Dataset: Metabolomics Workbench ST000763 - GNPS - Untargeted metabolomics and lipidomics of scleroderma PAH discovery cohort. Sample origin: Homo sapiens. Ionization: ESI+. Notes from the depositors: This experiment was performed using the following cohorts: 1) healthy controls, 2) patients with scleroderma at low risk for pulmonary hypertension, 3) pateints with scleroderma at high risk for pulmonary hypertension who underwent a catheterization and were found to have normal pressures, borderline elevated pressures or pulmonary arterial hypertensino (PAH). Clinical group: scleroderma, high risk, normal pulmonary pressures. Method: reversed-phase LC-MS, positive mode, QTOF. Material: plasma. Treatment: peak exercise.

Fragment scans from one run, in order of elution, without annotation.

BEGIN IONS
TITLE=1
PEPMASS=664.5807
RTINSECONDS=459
408.3830 5
440.2084 5
495.2601 7
496.2683 21
552.3335 23
565.5662 34
608.3924 29
629.5382 12
646.6204 31
664.5850 100
END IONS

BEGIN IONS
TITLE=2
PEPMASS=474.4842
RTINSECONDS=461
89.0630 30
107.0729 53
275.2608 24
289.2682 49
404.7990 29
413.8193 15
414.3095 100
414.3324 33
457.3495 31
457.4573 23
END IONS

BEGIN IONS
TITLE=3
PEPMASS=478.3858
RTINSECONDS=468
88.0756 12
88.1130 100
355.0652 5
371.0901 15
409.3091 4
418.3315 15
426.3179 4
478.3857 61
END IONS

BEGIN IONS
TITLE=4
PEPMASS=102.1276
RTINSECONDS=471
58.0683 16
60.0482 71
60.0842 17
72.0834 2
74.0999 12
102.1295 100
END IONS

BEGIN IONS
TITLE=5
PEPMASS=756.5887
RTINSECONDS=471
184.0730 4
335.3276 1
337.2721 34
365.3004 1
420.3216 19
460.2875 2
494.3602 1
597.5636 1
615.5718 9
756.5851 100
END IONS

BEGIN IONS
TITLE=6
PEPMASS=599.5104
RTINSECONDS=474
59.0632 16
599.5126 100
END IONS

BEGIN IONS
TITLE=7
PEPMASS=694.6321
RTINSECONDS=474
83.0878 2
100.1135 49
264.2682 3
407.2586 2
576.5751 3
577.5745 14
579.5338 97
595.5809 4
634.4850 2
694.6320 100
END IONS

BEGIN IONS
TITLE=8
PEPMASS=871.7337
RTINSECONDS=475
184.0732 15
812.5669 3
813.6831 100
871.7401 18
END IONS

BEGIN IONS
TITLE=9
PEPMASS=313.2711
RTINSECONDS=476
57.0725 3
71.0877 2
85.1024 2
91.0557 27
127.0808 2
149.0226 38
205.0856 12
212.1343 2
257.2420 5
313.2737 100
END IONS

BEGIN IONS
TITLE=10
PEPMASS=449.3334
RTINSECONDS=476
59.0632 66
100.1166 2
159.1144 2
350.3359 6
366.1983 11
419.3261 4
419.7959 5
420.3301 12
428.8071 9
449.3380 100
END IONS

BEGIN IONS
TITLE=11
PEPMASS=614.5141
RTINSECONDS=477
100.1130 3
313.2744 10
314.2773 16
315.2802 11
339.2904 8
340.2931 17
341.2953 14
578.5211 5
579.5246 100
597.5367 7
END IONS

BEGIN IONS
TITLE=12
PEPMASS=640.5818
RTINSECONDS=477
339.2898 30
340.2924 60
341.2959 40
604.5290 3
605.5409 100
623.5500 13
640.5798 97
END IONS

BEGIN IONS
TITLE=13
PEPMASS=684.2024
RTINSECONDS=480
147.0651 1
207.0331 3
221.0845 5
266.9997 2
281.0511 3
341.0178 19
355.0702 13
400.9860 2
429.0889 30
684.2005 100
END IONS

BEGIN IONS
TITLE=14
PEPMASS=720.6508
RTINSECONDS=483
83.0861 2
100.1131 38
262.2519 5
263.2567 3
579.5317 6
585.5712 3
602.5864 5
603.5859 31
621.5974 10
720.6448 100
END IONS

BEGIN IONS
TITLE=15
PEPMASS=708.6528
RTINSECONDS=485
88.0769 41
88.1130 100
100.1129 62
551.3185 16
551.3356 16
591.5838 60
603.5949 50
607.3860 31
609.5977 25
663.4572 80
END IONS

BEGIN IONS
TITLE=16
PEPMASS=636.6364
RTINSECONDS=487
250.2490 8
264.2674 33
282.2797 11
337.2744 20
339.2910 29
537.5337 23
600.6022 19
601.5196 41
618.6164 100
636.6342 65
END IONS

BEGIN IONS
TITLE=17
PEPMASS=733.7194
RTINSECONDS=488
88.1131 27
184.0738 11
264.2680 8
610.5873 8
616.6027 52
628.6010 43
634.5897 8
634.6125 13
646.6170 24
733.7197 100
END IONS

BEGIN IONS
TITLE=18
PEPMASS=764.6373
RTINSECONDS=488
184.0749 9
282.2812 13
306.2764 6
385.2700 11
465.3522 4
467.3743 9
491.3733 21
575.5136 6
579.5341 100
623.4971 5
END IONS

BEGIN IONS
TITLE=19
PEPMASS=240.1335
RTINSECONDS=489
84.0827 6
85.0416 30
127.0864 62
149.0231 4
157.1003 5
180.9815 5
195.1199 8
198.0818 14
198.1228 11
240.1345 100
END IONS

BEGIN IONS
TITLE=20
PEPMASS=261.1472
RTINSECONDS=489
98.9758 100
99.9772 26
140.0058 32
158.9950 23
159.0335 24
160.0026 27
160.0391 41
201.0580 13
201.0899 24
219.0882 19
END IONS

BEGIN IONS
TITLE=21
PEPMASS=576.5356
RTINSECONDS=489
88.1141 1
559.3660 4
576.5339 100
END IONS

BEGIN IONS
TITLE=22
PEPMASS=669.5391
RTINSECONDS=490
59.0641 3
282.2825 1
633.6199 1
633.6447 1
651.6304 6
669.5391 100
END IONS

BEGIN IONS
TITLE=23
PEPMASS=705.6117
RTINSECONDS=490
59.0607 57
59.0652 36
100.1141 4
184.0729 100
185.0775 36
580.5358 43
628.5874 56
629.5903 11
642.6133 56
END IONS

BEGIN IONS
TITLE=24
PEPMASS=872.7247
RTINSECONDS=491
100.1131 4
184.0729 20
632.6237 4
773.6545 9
785.5781 11
785.6216 9
813.5792 59
814.6196 24
814.6868 100
837.6819 7
END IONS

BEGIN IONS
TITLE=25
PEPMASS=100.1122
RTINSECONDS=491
53.0414 4
55.0580 100
83.0876 73
100.1141 75
END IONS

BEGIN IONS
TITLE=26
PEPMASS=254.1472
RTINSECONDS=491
84.0868 59
100.1141 64
127.0885 100
153.0277 37
170.0524 19
170.0620 19
170.0868 51
194.0930 41
237.1155 30
237.1680 68
END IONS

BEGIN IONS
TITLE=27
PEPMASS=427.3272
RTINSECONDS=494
118.9191 2
136.9297 2
162.9450 15
184.0721 3
222.0192 7
264.2709 10
286.1989 2
406.3242 2
418.3204 28
427.3255 100
END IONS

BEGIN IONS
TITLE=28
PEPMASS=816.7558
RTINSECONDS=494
124.9999 6
184.0725 100
185.0755 40
758.5667 4
798.6899 20
814.0916 9
END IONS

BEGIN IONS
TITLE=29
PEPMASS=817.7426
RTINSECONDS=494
124.9997 3
184.0729 100
185.0763 44
186.0776 17
759.5711 4
799.6935 12
815.0914 5
END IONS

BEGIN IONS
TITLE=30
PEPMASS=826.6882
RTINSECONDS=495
184.0719 29
654.6119 12
768.5894 2
778.6024 28
797.1431 2
815.6945 100
816.6993 3
END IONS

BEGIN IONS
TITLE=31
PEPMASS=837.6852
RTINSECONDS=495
654.6127 10
778.6045 21
835.0056 1
837.6758 100
END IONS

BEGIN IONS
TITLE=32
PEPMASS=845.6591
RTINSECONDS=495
184.0726 43
185.0750 9
654.6103 8
683.6753 10
758.5746 19
778.5960 19
786.5971 8
787.6004 100
787.6760 11
837.6708 33
END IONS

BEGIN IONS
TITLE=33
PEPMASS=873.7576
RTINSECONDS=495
184.0724 15
815.6949 100
873.7482 18
END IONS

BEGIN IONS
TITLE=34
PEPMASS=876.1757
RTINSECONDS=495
184.0718 28
779.5934 5
815.7023 13
816.6131 14
816.7003 5
817.7001 35
837.6797 43
838.6759 17
846.1580 38
876.1716 100
END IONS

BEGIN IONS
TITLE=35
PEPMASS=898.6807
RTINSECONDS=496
184.0690 5
715.5957 21
778.5938 6
779.6055 16
837.6696 13
838.6815 100
839.4465 4
839.5909 82
840.7064 7
846.6664 15
END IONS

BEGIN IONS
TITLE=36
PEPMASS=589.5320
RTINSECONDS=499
59.0631 24
74.0975 1
370.3556 1
589.5281 100
END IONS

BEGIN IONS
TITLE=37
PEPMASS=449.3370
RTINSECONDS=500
59.0633 57
59.0854 5
350.1778 4
350.2161 1
350.3433 12
410.3247 5
419.3250 4
419.3348 7
419.3567 2
449.3380 100
END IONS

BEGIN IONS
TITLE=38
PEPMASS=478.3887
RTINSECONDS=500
88.0770 10
88.1137 100
162.9444 2
418.8180 4
427.3291 2
427.8276 12
478.3854 96
END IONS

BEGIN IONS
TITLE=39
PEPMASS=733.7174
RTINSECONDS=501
184.0724 4
250.2548 2
262.2524 21
280.2650 2
598.5895 7
616.5988 100
634.6099 34
733.7111 31
END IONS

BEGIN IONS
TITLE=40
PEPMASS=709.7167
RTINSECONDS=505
59.0631 1
88.1134 25
264.2682 9
282.2789 2
586.5897 3
604.5992 51
610.6213 2
622.6125 17
709.7128 100
END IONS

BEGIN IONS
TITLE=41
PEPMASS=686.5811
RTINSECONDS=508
384.1045 1
385.3301 16
430.3386 1
621.3817 1
635.3725 1
651.5547 1
651.5918 15
669.5675 2
669.6043 10
686.5831 100
END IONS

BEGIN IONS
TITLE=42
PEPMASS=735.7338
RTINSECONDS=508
88.1131 22
184.0731 3
264.2675 5
600.5983 2
612.6075 3
618.6097 5
630.6172 38
636.6255 7
648.6302 17
735.7286 100
END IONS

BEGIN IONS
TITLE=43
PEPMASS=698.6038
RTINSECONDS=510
147.1159 3
161.1316 4
259.2439 3
277.2186 4
295.2268 9
369.3521 83
663.5646 12
680.5936 3
680.6451 7
698.6134 100
END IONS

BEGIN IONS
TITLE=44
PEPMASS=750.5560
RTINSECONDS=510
88.1134 7
102.1282 2
262.2509 2
630.6148 4
631.6107 2
632.6312 4
633.6259 10
650.6374 1
651.6400 5
750.5541 100
END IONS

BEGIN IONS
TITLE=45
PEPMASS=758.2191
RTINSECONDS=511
147.0644 2
221.0834 3
281.0510 17
326.9665 1
341.0181 8
355.0694 5
415.0375 5
429.0880 9
503.1060 12
758.2197 100
END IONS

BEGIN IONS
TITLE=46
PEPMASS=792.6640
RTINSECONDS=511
184.0745 7
310.3126 4
491.3735 18
493.3866 17
495.4033 13
519.4030 12
577.5151 7
603.5345 20
607.5635 9
792.6691 100
END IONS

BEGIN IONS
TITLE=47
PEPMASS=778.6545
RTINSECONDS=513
221.0472 20
237.0423 4
461.2930 7
473.3265 27
491.3448 4
725.6068 13
731.5831 5
743.6210 93
761.6236 12
778.6553 100
END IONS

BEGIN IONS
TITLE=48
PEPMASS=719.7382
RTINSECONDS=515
88.1130 24
184.0702 5
283.2828 3
614.6176 3
618.6110 5
618.6392 4
620.6310 5
632.6322 25
659.6152 3
719.7344 100
END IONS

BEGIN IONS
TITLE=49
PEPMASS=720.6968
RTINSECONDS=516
59.0628 8
88.1149 1
184.0725 2
579.5340 13
601.6068 1
605.5547 1
621.6311 2
633.6282 1
644.6351 3
720.6962 100
END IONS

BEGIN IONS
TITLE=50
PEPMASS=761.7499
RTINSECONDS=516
184.0730 23
185.0756 4
264.2674 8
278.2847 10
614.6241 2
626.6256 8
644.6323 100
662.6442 29
744.5500 2
761.7472 23
END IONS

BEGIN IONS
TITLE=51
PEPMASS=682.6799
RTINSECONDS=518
264.2678 14
265.2715 10
283.2793 2
601.6156 9
618.6132 6
619.6177 100
636.6269 3
637.6310 40
665.4601 5
682.6832 31
END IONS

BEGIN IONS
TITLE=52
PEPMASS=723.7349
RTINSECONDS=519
88.1135 34
264.2686 7
369.3514 2
370.3520 2
600.6067 4
606.6155 2
618.6172 50
624.6287 11
636.6271 20
723.7306 100
END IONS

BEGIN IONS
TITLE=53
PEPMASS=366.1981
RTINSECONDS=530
88.1139 41
201.0494 11
223.0815 4
223.1083 11
279.0935 100
282.1776 9
283.1299 4
283.1786 4
331.2576 3
366.2016 33
END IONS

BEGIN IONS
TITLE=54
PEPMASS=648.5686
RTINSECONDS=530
262.2519 15
264.2671 14
280.2615 4
332.3192 6
361.3654 5
612.5981 5
613.6007 63
630.6172 63
631.6319 3
648.5648 100
END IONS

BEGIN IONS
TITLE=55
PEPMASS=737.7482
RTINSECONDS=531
88.1137 44
264.2690 15
282.2784 2
602.6230 2
614.6210 7
632.6333 75
650.6431 27
737.7461 100
END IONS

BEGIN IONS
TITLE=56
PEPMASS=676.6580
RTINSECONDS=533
262.2572 4
264.2680 14
290.2864 6
292.2993 10
628.6380 2
640.6412 10
658.6468 100
672.6224 7
676.6501 54
END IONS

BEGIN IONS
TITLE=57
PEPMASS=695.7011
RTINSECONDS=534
88.1131 3
252.2671 2
264.2686 27
282.2781 4
580.5375 87
602.6165 3
614.6208 9
632.6310 100
650.6423 40
660.5973 2
END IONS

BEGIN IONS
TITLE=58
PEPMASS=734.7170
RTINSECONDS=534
184.0729 38
435.3451 14
437.3607 17
517.4270 10
601.5184 12
617.6458 17
633.6328 10
634.6509 18
635.6527 100
734.7128 91
END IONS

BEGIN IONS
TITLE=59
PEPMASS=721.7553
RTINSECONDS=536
88.1132 29
266.2851 3
368.3882 1
451.2182 1
580.5372 6
616.6409 6
634.6494 34
658.6499 5
676.6532 1
721.7538 100
END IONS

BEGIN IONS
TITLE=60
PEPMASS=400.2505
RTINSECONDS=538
74.0993 4
88.0781 9
88.1139 100
100.1116 4
165.1060 3
271.1594 6
339.9494 4
340.1707 4
383.2850 7
400.2507 40
END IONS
